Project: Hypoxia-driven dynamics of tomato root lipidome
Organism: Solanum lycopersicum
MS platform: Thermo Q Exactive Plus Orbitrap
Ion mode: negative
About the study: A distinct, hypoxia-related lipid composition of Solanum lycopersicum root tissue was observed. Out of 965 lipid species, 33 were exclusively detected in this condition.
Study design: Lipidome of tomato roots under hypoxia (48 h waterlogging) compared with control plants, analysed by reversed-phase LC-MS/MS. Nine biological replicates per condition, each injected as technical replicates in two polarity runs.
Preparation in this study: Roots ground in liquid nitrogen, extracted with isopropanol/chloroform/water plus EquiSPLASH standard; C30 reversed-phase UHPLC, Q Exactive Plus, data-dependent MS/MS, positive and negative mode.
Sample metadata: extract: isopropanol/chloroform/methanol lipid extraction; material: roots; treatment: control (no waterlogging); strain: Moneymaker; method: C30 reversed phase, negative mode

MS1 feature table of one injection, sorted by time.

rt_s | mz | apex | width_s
1213 | 186.887 | 8.9e4 | 189
1213 | 332.855 | 6.6e4 | 26
1213 | 193.931 | 5.9e4 | 75
1213 | 260.899 | 5.7e4 | 11
1213 | 206.850 | 5.5e4 | 34
1215 | 118.926 | 2.8e5 | 266
1215 | 113.023 | 2.7e5 | 16
1215 | 213.910 | 1.9e5 | 85
1215 | 118.935 | 1.6e5 | 244
1215 | 158.981 | 1.1e5 | 115
1215 | 189.888 | 9.9e4 | 101
1215 | 343.852 | 9.8e4 | 77
1215 | 201.858 | 8.5e4 | 16
1215 | 209.849 | 5.6e4 | 175
1216 | 219.878 | 3.4e5 | 303
1216 | 160.917 | 2.5e5 | 64
1216 | 160.978 | 1.9e5 | 271
1216 | 332.827 | 1.8e5 | 48
1216 | 158.968 | 1.1e5 | 66
1216 | 333.856 | 1.1e5 | 37
1216 | 158.909 | 9.6e4 | 64
1216 | 115.915 | 9.5e4 | 37
1216 | 331.829 | 7.3e4 | 14
1216 | 100.945 | 7.1e4 | 77
1216 | 287.866 | 5.4e4 | 18
1218 | 100.925 | 4.0e5 | 79
1218 | 146.922 | 2.9e5 | 37
1218 | 228.905 | 1.1e5 | 85
1218 | 856.652 | 1.1e5 | 10
1218 | 860.639 | 9.5e4 | 13
1218 | 322.798 | 7.6e4 | 43
1218 | 335.856 | 6.7e4 | 40
1218 | 173.868 | 6.0e4 | 16
1220 | 206.972 | 1.1e5 | 27
1220 | 115.879 | 9.9e4 | 86
1220 | 106.917 | 7.9e4 | 483
1221 | 112.980 | 2.1e5 | 14
1221 | 712.610 | 1.4e5 | 13
1221 | 158.892 | 9.3e4 | 19
1221 | 251.885 | 7.2e4 | 45
1221 | 144.916 | 5.7e4 | 30
1223 | 130.928 | 2.7e5 | 50
1223 | 643.179 | 1.8e5 | 35
1223 | 780.598 | 1.0e5 | 8
1223 | 204.882 | 8.1e4 | 30
1226 | 159.039 | 1.0e5 | 40
1226 | 116.968 | 5.8e4 | 106
1228 | 437.206 | 2.3e5 | 71
1228 | 112.990 | 1.0e5 | 152
1228 | 144.929 | 5.1e4 | 13
1229 | 583.137 | 8.4e4 | 19
1229 | 960.706 | 7.1e4 | 10
1229 | 483.196 | 6.8e4 | 23
1231 | 956.666 | 9.7e4 | 13
1231 | 116.924 | 8.2e4 | 10
1231 | 699.590 | 6.5e4 | 6
1231 | 782.525 | 6.2e4 | 6
1231 | 882.623 | 5.2e4 | 10
1231 | 636.593 | 5.1e4 | 6
1232 | 158.969 | 1.1e5 | 42
1232 | 127.039 | 9.0e4 | 10
1232 | 112.998 | 7.7e4 | 24
1234 | 114.933 | 4.5e5 | 32
1234 | 117.918 | 4.0e5 | 31
1234 | 138.018 | 2.5e5 | 364
1234 | 115.915 | 9.9e4 | 43
1234 | 158.910 | 8.8e4 | 34
1234 | 842.672 | 8.2e4 | 16
1234 | 116.887 | 5.6e4 | 19
1234 | 144.916 | 5.3e4 | 21
1236 | 868.608 | 2.2e5 | 11
1236 | 112.980 | 1.9e5 | 31
1236 | 157.900 | 9.4e4 | 42
1237 | 783.600 | 1.9e5 | 10
1239 | 737.594 | 2.8e5 | 10
1239 | 239.060 | 2.2e5 | 13
1239 | 165.040 | 2.2e5 | 11
1239 | 313.079 | 1.9e5 | 10
1239 | 879.635 | 1.6e5 | 10
1242 | 223.028 | 8.2e4 | 13
1242 | 115.960 | 7.7e4 | 27
1242 | 359.084 | 5.1e4 | 8
1244 | 898.655 | 1.5e5 | 10
1244 | 763.610 | 1.0e5 | 8
1245 | 112.945 | 1.7e5 | 11
1245 | 853.620 | 9.2e4 | 8
1247 | 712.610 | 3.5e5 | 10
1247 | 826.588 | 2.0e5 | 10
1249 | 780.598 | 2.1e5 | 10
1252 | 772.587 | 1.1e5 | 10
1252 | 322.798 | 5.5e4 | 15
1253 | 112.981 | 1.7e5 | 15
1253 | 737.594 | 9.8e4 | 11
1253 | 299.919 | 7.1e4 | 26
1253 | 158.990 | 6.0e4 | 85
1255 | 248.960 | 1.4e5 | 39
1255 | 810.601 | 7.9e4 | 10
1257 | 112.991 | 5.4e4 | 23
1258 | 551.199 | 3.0e5 | 26
1258 | 597.189 | 2.6e5 | 27
1258 | 763.610 | 9.3e4 | 10
1260 | 146.922 | 3.1e5 | 18
1260 | 113.024 | 1.9e5 | 24
1261 | 840.613 | 1.1e5 | 10
1261 | 332.827 | 1.0e5 | 42
1261 | 290.866 | 8.5e4 | 42
1263 | 789.625 | 5.8e4 | 10
1265 | 583.136 | 9.0e4 | 23
1265 | 438.209 | 5.7e4 | 53
1266 | 527.447 | 2.3e5 | 8
1266 | 867.636 | 1.4e5 | 10
1266 | 259.901 | 8.4e4 | 27
1266 | 333.856 | 7.7e4 | 26
1268 | 133.922 | 5.1e5 | 53
1268 | 258.901 | 4.0e5 | 26
1268 | 872.684 | 2.8e5 | 11
1268 | 160.917 | 2.1e5 | 29
1268 | 218.877 | 1.9e5 | 209
1268 | 127.039 | 1.0e5 | 18
1268 | 336.856 | 9.8e4 | 27
1268 | 158.892 | 9.1e4 | 19
1268 | 407.169 | 8.6e4 | 52
1268 | 854.629 | 5.7e4 | 10
1268 | 974.722 | 5.3e4 | 13
1270 | 222.878 | 5.0e5 | 302
1270 | 216.879 | 2.8e5 | 305
1270 | 200.858 | 2.1e5 | 27
1270 | 798.602 | 1.0e5 | 11
1270 | 158.968 | 1.0e5 | 21
1270 | 112.998 | 8.9e4 | 34
1270 | 334.855 | 7.7e4 | 26
1270 | 212.849 | 6.8e4 | 26
1270 | 251.885 | 6.4e4 | 27
1270 | 116.924 | 5.2e4 | 18
1270 | 201.858 | 5.1e4 | 24
1270 | 209.849 | 5.1e4 | 32
1271 | 142.928 | 4.0e5 | 32
1271 | 236.930 | 8.2e4 | 31
1271 | 637.589 | 6.7e4 | 10
1271 | 330.857 | 6.5e4 | 26
1271 | 338.858 | 5.2e4 | 34
1271 | 144.865 | 5.2e4 | 27
1273 | 134.893 | 5.1e5 | 27
1273 | 902.694 | 4.4e5 | 14
1273 | 144.977 | 9.3e4 | 10
1273 | 256.906 | 6.1e4 | 24
1273 | 291.160 | 5.6e4 | 18
1274 | 138.018 | 2.5e5 | 40
1274 | 112.944 | 2.0e5 | 13
1276 | 696.615 | 2.1e5 | 10
1276 | 764.603 | 5.2e4 | 16
1278 | 146.922 | 3.1e5 | 16
1278 | 824.618 | 1.1e5 | 8
1279 | 136.890 | 1.5e5 | 27
1279 | 159.039 | 8.6e4 | 32
1279 | 167.070 | 5.7e4 | 21
1279 | 193.931 | 5.6e4 | 53
1281 | 113.023 | 3.1e5 | 26
1281 | 115.959 | 7.7e4 | 29
1281 | 174.885 | 5.9e4 | 11
1281 | 116.968 | 5.1e4 | 34
1282 | 353.212 | 1.1e5 | 114
1282 | 974.722 | 1.0e5 | 11
1282 | 158.969 | 1.0e5 | 8
1282 | 111.007 | 5.5e4 | 32
1282 | 144.916 | 5.1e4 | 14
1284 | 121.028 | 2.9e5 | 514
1284 | 158.968 | 1.2e5 | 24
1284 | 115.916 | 1.0e5 | 23
1284 | 158.910 | 8.4e4 | 13
1284 | 135.894 | 5.9e4 | 27
1286 | 102.931 | 1.2e5 | 34
1286 | 127.039 | 1.1e5 | 22
1286 | 158.981 | 1.1e5 | 83
1286 | 984.646 | 9.6e4 | 10
1286 | 938.656 | 8.4e4 | 11
1286 | 115.923 | 8.2e4 | 26
1286 | 157.900 | 7.8e4 | 31
1286 | 824.665 | 5.0e4 | 13
1287 | 113.024 | 2.8e5 | 8
1289 | 879.637 | 7.9e4 | 11
1290 | 752.603 | 1.1e5 | 11
1292 | 684.615 | 2.9e5 | 9
1292 | 946.533 | 5.3e4 | 8
1294 | 947.531 | 8.9e4 | 13
1295 | 145.049 | 3.5e5 | 11
1295 | 146.922 | 3.3e5 | 22
1295 | 896.639 | 1.0e5 | 9
1295 | 866.590 | 5.2e4 | 8
1298 | 112.981 | 1.8e5 | 19
1298 | 159.041 | 5.3e4 | 22
1300 | 193.931 | 6.5e4 | 41
1300 | 233.930 | 6.0e4 | 63
1300 | 146.938 | 5.6e4 | 26
1301 | 810.593 | 4.0e5 | 10
1303 | 258.901 | 3.5e5 | 24
1303 | 100.925 | 3.4e5 | 71
1303 | 136.890 | 1.5e5 | 27
1303 | 199.850 | 9.2e4 | 18
1303 | 334.855 | 8.0e4 | 18
1303 | 583.137 | 7.2e4 | 11
1303 | 303.899 | 7.1e4 | 27
1305 | 200.858 | 1.9e5 | 24
1305 | 900.670 | 1.1e5 | 11
1305 | 336.856 | 1.1e5 | 26
1305 | 259.901 | 8.5e4 | 24
1305 | 330.857 | 6.0e4 | 27
1305 | 335.856 | 5.4e4 | 19
1305 | 256.906 | 5.1e4 | 18
1305 | 410.843 | 5.0e4 | 15
1306 | 133.922 | 4.7e5 | 96
1306 | 112.946 | 2.1e5 | 67
1306 | 119.923 | 7.9e4 | 16
1306 | 160.934 | 7.7e4 | 18
1306 | 210.848 | 5.3e4 | 23
1308 | 112.980 | 2.0e5 | 11
1308 | 902.695 | 1.4e5 | 16
1308 | 158.892 | 1.0e5 | 48
1308 | 333.856 | 1.0e5 | 19
1308 | 115.915 | 8.2e4 | 19
1308 | 201.858 | 5.2e4 | 21
1309 | 332.827 | 1.2e5 | 18
1309 | 322.798 | 6.0e4 | 16
1311 | 912.670 | 3.5e5 | 10
1311 | 115.879 | 7.5e4 | 21
1311 | 196.878 | 6.4e4 | 29
1311 | 194.883 | 6.0e4 | 24
1311 | 886.699 | 5.4e4 | 10
1311 | 177.884 | 5.2e4 | 29
1313 | 147.920 | 2.4e5 | 305
1313 | 416.228 | 6.6e4 | 11
1313 | 893.652 | 5.4e4 | 6
1314 | 176.912 | 8.6e4 | 24
1316 | 146.923 | 3.2e5 | 34
1318 | 239.060 | 2.7e5 | 11
1318 | 165.040 | 1.7e5 | 11
1318 | 313.079 | 1.5e5 | 11
1318 | 680.618 | 1.2e5 | 11
1318 | 223.028 | 1.1e5 | 11
1319 | 794.613 | 2.8e5 | 13
1319 | 840.603 | 2.3e5 | 16
1319 | 127.039 | 9.7e4 | 11
1321 | 115.915 | 5.7e4 | 18
1322 | 112.980 | 1.9e5 | 24
1324 | 112.946 | 1.9e5 | 15
1326 | 854.629 | 1.4e5 | 11
1329 | 884.685 | 1.7e5 | 10
1329 | 843.636 | 9.2e4 | 8
1331 | 113.024 | 2.0e5 | 16
1331 | 111.007 | 5.4e4 | 28
1333 | 868.644 | 7.0e4 | 10
1334 | 855.636 | 1.9e5 | 12
1334 | 673.615 | 6.1e4 | 9
1337 | 812.618 | 4.7e5 | 9
1337 | 113.023 | 2.6e5 | 29
1337 | 698.631 | 1.2e5 | 11
1337 | 384.263 | 1.1e5 | 67
1337 | 112.998 | 9.5e4 | 22
1337 | 766.619 | 6.1e4 | 8
1337 | 751.610 | 5.8e4 | 8
1337 | 817.621 | 5.1e4 | 9
1337 | 193.930 | 5.1e4 | 12
1339 | 112.980 | 1.8e5 | 29
1339 | 158.981 | 9.1e4 | 20
1339 | 334.855 | 7.6e4 | 19
1339 | 115.960 | 6.6e4 | 39
1340 | 146.923 | 4.0e5 | 28
1340 | 258.901 | 3.1e5 | 21
1340 | 200.858 | 1.6e5 | 19
1340 | 158.892 | 1.0e5 | 18
1340 | 336.856 | 1.0e5 | 21
1340 | 259.901 | 7.2e4 | 16
1340 | 333.856 | 6.3e4 | 24
1340 | 160.934 | 6.3e4 | 22
1342 | 332.827 | 9.8e4 | 18
1342 | 159.040 | 6.7e4 | 45
1342 | 335.856 | 6.3e4 | 21
1342 | 158.911 | 5.5e4 | 8
1344 | 551.199 | 2.5e5 | 34
1344 | 112.946 | 2.1e5 | 16
1344 | 710.631 | 1.7e5 | 10
1345 | 597.189 | 2.8e5 | 35
1345 | 437.206 | 2.2e5 | 27
1345 | 643.179 | 1.7e5 | 46
1345 | 778.618 | 1.2e5 | 10
1345 | 161.893 | 1.1e5 | 22
1345 | 212.849 | 8.3e4 | 21
1345 | 199.850 | 6.5e4 | 19
1345 | 950.723 | 5.7e4 | 11
1347 | 112.980 | 2.0e5 | 34
1347 | 187.888 | 1.3e5 | 24
1347 | 115.879 | 7.7e4 | 21
1347 | 119.923 | 6.6e4 | 19
1348 | 127.039 | 9.4e4 | 28
1348 | 128.958 | 8.3e4 | 232
1348 | 330.857 | 7.1e4 | 19
1350 | 145.050 | 4.4e5 | 29
1350 | 117.918 | 3.0e5 | 22
1350 | 808.629 | 8.7e4 | 17
1350 | 583.137 | 7.5e4 | 21
1350 | 193.931 | 7.2e4 | 108
1350 | 251.885 | 7.0e4 | 22
1350 | 115.915 | 6.5e4 | 17
1350 | 438.209 | 5.8e4 | 21
1352 | 112.980 | 2.3e5 | 25
1352 | 888.670 | 1.4e5 | 11
1352 | 854.619 | 7.8e4 | 19
1352 | 271.016 | 5.1e4 | 13
1353 | 370.222 | 4.4e5 | 462
1353 | 158.911 | 5.3e4 | 17
1355 | 843.636 | 2.6e5 | 11
1355 | 127.039 | 9.0e4 | 9
1356 | 145.049 | 3.8e5 | 6
1358 | 976.738 | 1.8e5 | 10
1359 | 961.547 | 8.6e4 | 10
1361 | 740.642 | 1.5e5 | 17
1362 | 698.631 | 8.0e4 | 11
1364 | 158.990 | 5.8e4 | 52
1365 | 765.626 | 1.7e5 | 8
1365 | 811.631 | 9.3e4 | 10
1365 | 158.981 | 8.5e4 | 36
1365 | 332.827 | 8.4e4 | 8
1365 | 336.856 | 7.5e4 | 25
1367 | 118.923 | 4.6e5 | 16
1367 | 113.024 | 1.8e5 | 27
1367 | 916.710 | 1.6e5 | 15
1367 | 159.041 | 6.2e4 | 20
1367 | 259.901 | 5.6e4 | 22
1369 | 258.901 | 2.3e5 | 25
1369 | 112.980 | 2.1e5 | 31
1369 | 136.890 | 1.2e5 | 17
1369 | 127.039 | 8.9e4 | 13
1369 | 112.998 | 8.9e4 | 33
1369 | 115.915 | 6.7e4 | 24
1370 | 134.893 | 4.7e5 | 16
1370 | 100.925 | 3.0e5 | 27
1370 | 700.602 | 1.0e5 | 10
1370 | 158.969 | 8.8e4 | 46
1370 | 158.968 | 8.7e4 | 59
1370 | 727.621 | 8.5e4 | 10
1372 | 383.259 | 3.6e5 | 73
1372 | 664.623 | 9.3e4 | 11
1372 | 158.909 | 6.9e4 | 56
1373 | 869.651 | 1.1e5 | 9
1373 | 371.224 | 9.8e4 | 336
1375 | 163.039 | 5.5e4 | 55
1377 | 728.642 | 7.9e4 | 8
1378 | 881.651 | 3.6e5 | 11
1378 | 111.007 | 5.8e4 | 45
1379 | 158.982 | 7.3e4 | 6
1379 | 341.240 | 6.6e4 | 16
1381 | 117.918 | 3.0e5 | 24
1381 | 112.945 | 2.1e5 | 24
1381 | 415.224 | 2.1e5 | 280
1381 | 127.039 | 9.6e4 | 9
1381 | 251.885 | 5.2e4 | 16
1381 | 115.915 | 5.0e4 | 19
1383 | 145.050 | 4.0e5 | 27
1383 | 138.018 | 3.0e5 | 105
1383 | 134.921 | 1.1e5 | 19
1384 | 808.629 | 6.1e4 | 8
1384 | 884.638 | 5.8e4 | 12
1386 | 800.618 | 2.3e5 | 9
1386 | 112.980 | 2.1e5 | 30
1386 | 112.987 | 2.0e5 | 22
1386 | 248.960 | 1.5e5 | 24
1386 | 740.642 | 1.5e5 | 11
1388 | 165.040 | 1.7e5 | 11
1389 | 239.060 | 2.5e5 | 11
1389 | 313.079 | 1.8e5 | 10
1389 | 223.028 | 1.1e5 | 11
1389 | 112.998 | 7.6e4 | 15
1389 | 101.634 | 6.4e4 | 9
1395 | 127.039 | 1.1e5 | 13
1396 | 145.050 | 4.1e5 | 31
1396 | 112.990 | 9.0e4 | 37
1397 | 159.039 | 6.2e4 | 20
1397 | 989.730 | 5.3e4 | 7
1399 | 857.651 | 2.2e5 | 9
1399 | 826.633 | 1.7e5 | 10
1399 | 843.636 | 7.4e4 | 7
1399 | 196.878 | 6.2e4 | 20
1399 | 251.885 | 6.0e4 | 21
1400 | 138.018 | 2.5e5 | 21
1400 | 895.668 | 1.5e5 | 9
1400 | 900.715 | 8.8e4 | 8
1402 | 188.887 | 1.2e5 | 16
1402 | 164.894 | 1.1e5 | 18
1402 | 112.998 | 9.2e4 | 18
1402 | 186.887 | 7.8e4 | 21
1402 | 158.969 | 7.0e4 | 13
1402 | 176.912 | 6.9e4 | 16
1402 | 158.981 | 6.8e4 | 18
1402 | 115.959 | 6.5e4 | 20
1402 | 712.647 | 5.2e4 | 6
1404 | 113.023 | 2.6e5 | 19
1404 | 200.858 | 1.3e5 | 16
1404 | 643.179 | 1.3e5 | 21
1404 | 184.889 | 1.2e5 | 20
1404 | 336.856 | 9.9e4 | 16
